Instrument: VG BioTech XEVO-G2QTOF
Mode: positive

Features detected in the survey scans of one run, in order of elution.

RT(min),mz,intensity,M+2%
5.42,130.965,1.6e2,-
5.42,623.142,2.9e2,-
5.42,597.196,1.9e2,-
5.42,130.008,1.7e2,-
5.42,125.097,1.3e2,-
5.43,549.220,2.7e2,-
5.43,169.978,1.5e2,-
5.43,525.192,1.5e2,-
5.43,237.153,1.2e2,-
5.44,499.230,1.5e2,-
5.44,233.157,1.3e2,-
5.44,465.228,1.2e2,-
5.46,593.166,4.2e2,-
5.46,466.271,2.5e2,-
5.46,1133.328,2.3e2,-
5.46,485.253,1.8e2,-
5.46,495.189,1.6e2,-
5.46,263.164,1.6e2,-
5.46,527.138,1.5e2,-
5.50,586.216,3.9e2,-
5.50,1134.339,3.7e2,-
5.50,499.222,3.7e2,-
5.50,667.203,3.2e2,-
5.50,530.191,2.8e2,-
5.50,1290.317,2.7e2,-
5.50,765.136,2.5e2,-
5.50,1055.385,2.2e2,-
5.50,1155.354,2.0e2,-
5.50,133.101,1.6e2,-
5.50,171.137,1.5e2,-
5.50,761.146,1.4e2,-
5.50,137.095,1.2e2,-
5.53,547.199,4.2e2,-
5.53,765.118,2.8e2,-
5.53,153.128,1.5e2,-
5.55,163.037,2.9e2,-
5.55,764.133,1.7e2,-
5.57,763.117,4.1e2,-
5.57,763.146,3.2e2,-
5.59,609.163,2.1e2,-
5.59,511.211,1.6e2,-
5.59,239.165,1.3e2,-
5.60,169.088,3.2e2,-
5.60,110.023,1.9e2,-
5.60,139.114,1.6e2,-
5.63,579.212,2.2e2,-
5.63,493.196,1.5e2,-
5.63,465.190,1.8e2,-
5.64,676.236,1.2e2,-
5.65,579.188,4.4e2,-
5.65,130.965,3.1e2,-
5.65,620.286,2.0e2,-
5.65,449.106,2.0e2,-
5.65,675.232,1.8e2,-
5.65,171.994,1.8e2,-
5.65,666.177,1.7e2,-
5.66,112.018,4.2e2,-
5.66,188.203,3.6e2,-
5.66,169.976,3.1e2,-
5.66,967.629,3.1e2,-
5.66,1306.181,1.6e2,-
5.66,661.381,1.5e2,-
5.66,102.012,1.4e2,-
5.66,979.374,1.3e2,-
5.67,567.226,4.5e2,-
5.67,1289.150,4.0e2,-
5.67,590.248,2.0e2,-
5.67,763.133,1.3e2,-
5.67,968.379,2.6e2,-
5.67,121.102,1.5e2,-
5.67,1290.218,1.4e2,-
5.67,149.929,1.3e2,-
5.68,1291.162,2.6e2,-
5.69,184.984,1.5e2,-
5.69,647.261,1.4e2,-
5.69,607.149,3.7e2,-
5.69,597.192,1.5e2,-
5.69,111.521,1.3e2,-
5.71,333.089,2.6e2,-
5.71,223.987,1.4e2,-
5.71,493.195,1.3e2,-
5.71,657.198,1.2e2,-
5.72,549.210,3.3e2,-
5.72,311.572,3.3e2,-
5.72,565.160,2.9e2,-
5.72,463.171,2.9e2,-
5.72,128.950,2.2e2,-
5.73,567.219,4.0e2,-
5.73,550.214,3.5e2,-
5.73,481.189,3.2e2,-
5.73,169.082,3.1e2,-
5.73,621.160,1.9e2,-
5.74,529.227,3.8e2,-
5.74,595.173,3.6e2,-
5.74,110.020,3.2e2,-
5.74,492.163,2.9e2,-
5.74,157.124,1.3e2,-
5.77,395.329,2.9e2,-
5.77,186.955,2.4e2,-
5.77,90.505,2.4e2,-
5.77,139.110,1.8e2,-
5.77,643.392,1.7e2,-
5.77,579.208,1.4e2,-
5.77,231.052,1.3e2,-
5.78,547.203,4.0e2,-
5.78,199.988,1.7e2,-
5.78,182.985,1.3e2,-
5.78,449.116,1.8e2,-
5.78,641.197,1.3e2,-
5.79,130.968,2.9e2,-
5.79,639.199,2.1e2,-
5.79,639.179,4.2e2,-
5.79,614.223,3.0e2,-
5.79,523.200,2.3e2,-
5.79,680.191,2.1e2,-
5.79,169.088,2.0e2,-
5.79,548.195,1.6e2,-
5.81,543.180,2.0e2,-
5.82,449.218,1.8e2,-
5.82,579.198,1.4e2,-
5.84,531.206,4.1e2,-
5.84,652.192,3.0e2,-
5.84,641.178,1.8e2,-
5.84,501.212,1.7e2,-
5.86,1040.415,4.7e2,-
5.86,513.208,4.0e2,-
5.86,528.212,2.7e2,-
5.86,177.052,1.8e2,-
5.86,552.235,1.5e2,-
5.86,190.955,1.4e2,-
5.86,613.175,1.3e2,-
5.86,309.211,1.3e2,-
5.86,337.276,1.2e2,-
5.88,513.198,4.5e2,-
5.88,527.174,2.7e2,-
5.88,1234.343,1.7e2,-
5.88,570.225,1.6e2,-
5.88,169.123,1.6e2,-
5.88,720.155,1.3e2,-
5.92,632.287,4.3e2,-
5.92,567.224,3.9e2,-
5.92,591.155,2.8e2,-
5.92,543.274,1.9e2,-
5.94,651.201,3.4e2,-
5.94,927.453,3.3e2,-
5.94,745.133,2.4e2,-
5.94,277.217,2.0e2,-
5.95,644.383,4.2e2,-
5.97,190.959,1.3e2,-
5.97,232.670,1.3e2,-
5.98,139.109,1.8e2,-
5.98,449.108,1.5e2,-
5.98,293.211,1.2e2,-
5.99,171.993,1.4e2,-
6.00,163.039,3.0e2,-
6.00,543.275,1.4e2,-
6.00,535.216,1.3e2,-
6.01,493.185,1.2e2,-
6.05,526.209,3.5e2,-
6.05,512.194,3.1e2,-
6.05,611.263,2.6e2,-
6.05,147.932,2.2e2,-
6.05,549.169,1.4e2,-
6.06,303.567,4.2e2,-
6.06,546.229,3.2e2,-
6.06,573.243,2.6e2,-
6.06,188.959,1.6e2,-
6.06,112.517,1.2e2,-
6.07,102.012,2.0e2,-
6.07,188.954,1.7e2,-
6.08,184.988,2.6e2,-
6.08,169.981,1.8e2,-
6.09,622.194,1.4e2,-
6.09,186.982,1.2e2,-
6.09,143.037,1.2e2,-
6.10,389.186,2.6e2,-
6.10,543.186,2.2e2,-
6.10,130.048,1.8e2,-
6.10,624.218,1.9e2,-
6.10,547.190,1.7e2,-
6.10,171.144,1.5e2,-
6.11,622.207,2.4e2,-
6.11,142.125,1.4e2,-
6.11,495.199,1.7e2,-
6.11,503.212,1.5e2,-
6.11,143.035,1.3e2,-
6.12,102.035,1.7e2,-
6.12,309.206,1.5e2,-
6.12,581.210,1.5e2,-
6.12,156.989,1.4e2,-
6.12,171.151,1.2e2,-
6.12,565.138,1.7e2,-
6.12,169.971,1.3e2,-
6.12,479.203,1.7e2,-
6.12,545.212,1.3e2,-
6.12,151.111,1.3e2,-
6.13,139.985,1.5e2,-
6.13,130.007,4.2e2,-
6.13,90.505,2.5e2,-
6.13,539.203,1.6e2,-
6.13,581.192,1.5e2,-
6.13,509.193,3.9e2,-
6.14,143.041,1.5e2,-
6.14,149.926,1.4e2,-
6.14,609.173,3.6e2,-
6.15,539.210,1.7e2,-
6.15,225.151,1.7e2,-
6.15,616.290,1.4e2,-
6.16,184.985,2.9e2,-
6.16,400.356,2.8e2,-
6.16,497.228,2.8e2,-
6.16,624.204,1.6e2,-
6.16,113.016,1.4e2,-
6.16,110.019,4.2e2,-
6.16,498.227,1.9e2,-
6.16,533.264,1.6e2,-
6.16,400.347,2.5e2,-
6.16,153.128,2.4e2,-
6.16,623.183,2.3e2,-
6.16,186.956,2.2e2,-
6.16,147.929,1.8e2,-
6.16,171.991,1.6e2,-
6.16,154.990,1.4e2,-
6.16,479.202,1.4e2,-
6.16,169.123,1.2e2,-
6.17,515.226,4.6e2,-
6.17,553.195,3.3e2,-
6.17,561.296,1.6e2,-
6.17,111.520,1.4e2,-
6.17,423.283,1.5e2,-
6.17,142.122,1.2e2,-
6.17,171.138,2.0e2,-
6.17,459.311,1.9e2,-
6.17,102.014,1.5e2,-
6.17,560.267,1.5e2,-
6.17,225.147,1.3e2,-
6.20,467.240,4.4e2,-
6.20,634.305,2.9e2,-
6.20,130.965,2.7e2,-
6.20,169.977,2.5e2,-
6.20,500.264,2.4e2,-
6.20,186.979,1.5e2,-
6.20,94.043,1.4e2,-
6.21,497.199,1.7e2,-
6.21,572.251,1.3e2,-
6.21,609.183,1.6e2,-
6.21,512.190,4.3e2,-
6.21,567.164,3.7e2,29
6.21,169.124,2.6e2,-
6.22,671.336,1.7e2,-
6.22,616.282,1.3e2,-
6.22,493.188,3.9e2,-
6.22,139.988,2.7e2,-
6.22,689.360,2.3e2,-
6.22,546.261,1.6e2,-
6.22,184.991,1.5e2,-
6.23,112.518,1.7e2,-
6.23,277.218,1.2e2,-
6.23,567.156,2.6e2,-
6.23,295.226,2.4e2,-
6.23,449.106,1.7e2,-
6.23,441.316,1.3e2,-
6.24,639.166,4.4e2,-
6.24,541.213,3.7e2,-
6.24,532.260,2.0e2,-
6.24,186.952,1.6e2,-
6.24,195.139,1.5e2,-
6.24,163.042,3.2e2,-
6.24,188.957,2.6e2,-
6.24,355.108,1.7e2,-
6.24,634.302,2.2e2,-
6.24,640.178,2.0e2,-
6.24,676.241,1.8e2,-
6.24,523.197,1.5e2,-
6.24,690.364,1.3e2,-
6.24,547.222,1.2e2,-
6.25,541.203,3.6e2,-
6.25,130.966,2.4e2,-
6.25,153.126,2.3e2,-
6.25,483.202,1.7e2,-
6.25,171.146,1.5e2,-
6.26,623.198,1.3e2,-
6.26,609.155,2.0e2,-
6.28,169.981,2.4e2,-
6.28,295.222,2.2e2,-
6.28,128.952,2.0e2,-
6.28,209.156,1.3e2,-
6.28,182.959,1.2e2,-
6.28,163.035,1.6e2,-
6.28,169.083,1.5e2,-
6.28,90.506,2.5e2,-
6.28,111.517,1.6e2,-
6.28,139.989,1.6e2,-
6.28,225.150,1.6e2,-
6.28,141.984,1.5e2,-
6.29,111.521,2.6e2,-
6.30,190.954,1.4e2,-
6.30,1263.190,1.3e2,-
6.30,169.121,2.3e2,-
6.30,130.004,1.9e2,-
6.30,197.155,1.7e2,-
6.30,171.149,1.3e2,-
6.31,423.291,3.3e2,-
6.31,449.108,2.1e2,-
6.31,424.292,1.9e2,-
6.32,689.361,1.9e2,-
6.32,441.299,1.6e2,-
6.32,154.989,1.4e2,-
6.33,570.232,3.8e2,-
6.33,572.238,3.2e2,-
6.33,184.984,2.3e2,-
6.33,567.149,2.2e2,-
6.33,109.099,1.3e2,-
6.34,304.563,2.5e2,-
6.34,302.566,2.3e2,-
6.34,549.165,2.1e2,-
6.34,634.310,1.9e2,-
6.37,128.949,2.3e2,-
6.37,1075.363,2.3e2,-
6.37,149.930,1.5e2,-
6.37,102.014,1.3e2,-
6.37,186.956,2.2e2,-
6.37,225.154,1.8e2,-
6.39,227.128,2.0e2,-
6.39,186.952,1.3e2,-
6.39,139.985,1.3e2,-
6.39,147.933,1.2e2,-
6.39,169.124,1.2e2,-
6.39,205.142,1.7e2,-
6.39,195.994,1.4e2,-
6.40,143.039,2.0e2,-
6.40,171.144,1.9e2,-
6.40,544.289,3.4e2,-
6.40,742.354,1.4e2,-
6.40,545.284,1.4e2,-
6.41,171.992,1.3e2,-
6.41,185.155,1.5e2,-
6.41,529.223,1.4e2,-
6.41,223.985,1.4e2,-
6.42,537.191,3.8e2,-
6.42,130.049,2.0e2,-
6.42,135.115,1.2e2,-
6.42,481.223,3.7e2,-
6.42,499.225,2.3e2,-
6.42,223.170,1.6e2,-
6.42,182.985,1.3e2,-
6.42,169.121,1.3e2,-
6.42,580.340,1.5e2,-
6.43,481.234,2.0e2,-
6.43,128.950,2.0e2,-
6.43,655.285,1.4e2,-
6.43,689.316,2.9e2,-
6.43,538.198,1.6e2,-
6.44,594.250,4.5e2,-
6.44,130.006,3.6e2,-
6.44,197.155,2.4e2,-
6.44,673.292,1.6e2,-
6.44,276.622,1.6e2,-
6.44,710.240,3.6e2,-
6.44,672.301,2.7e2,-
6.44,634.310,1.7e2,-
6.44,710.263,1.3e2,-
6.44,147.930,1.2e2,-
6.44,199.986,1.2e2,-
6.44,674.224,3.4e2,-
6.44,337.275,1.8e2,-
6.44,184.991,1.4e2,-
6.45,654.270,2.7e2,-
6.45,295.222,1.8e2,-
6.45,130.011,2.3e2,-
6.45,112.518,2.1e2,-
6.45,188.962,1.7e2,-
6.45,516.224,1.4e2,-
6.46,190.956,2.0e2,-
6.46,171.146,1.6e2,-
6.46,186.984,1.2e2,-
6.46,510.188,1.2e2,-
6.46,555.248,2.9e2,-
6.46,580.325,2.6e2,-
6.46,110.017,2.6e2,-
6.47,443.316,4.7e2,-
6.47,407.297,4.5e2,-
6.47,554.263,2.3e2,-
6.47,163.034,1.9e2,-
6.47,547.189,1.8e2,-
6.47,591.195,1.4e2,-
6.47,253.178,1.3e2,-
6.48,531.190,2.2e2,-
6.48,547.208,2.0e2,-
6.49,407.291,3.2e2,-
6.49,163.040,3.2e2,-
6.49,147.074,1.7e2,-
6.49,102.012,1.3e2,-
6.52,139.990,1.6e2,-
6.52,526.276,2.9e2,-
6.52,541.205,2.5e2,-
6.52,355.104,1.8e2,-
6.52,90.508,1.8e2,-
6.53,153.127,3.3e2,-
6.53,143.040,2.0e2,-
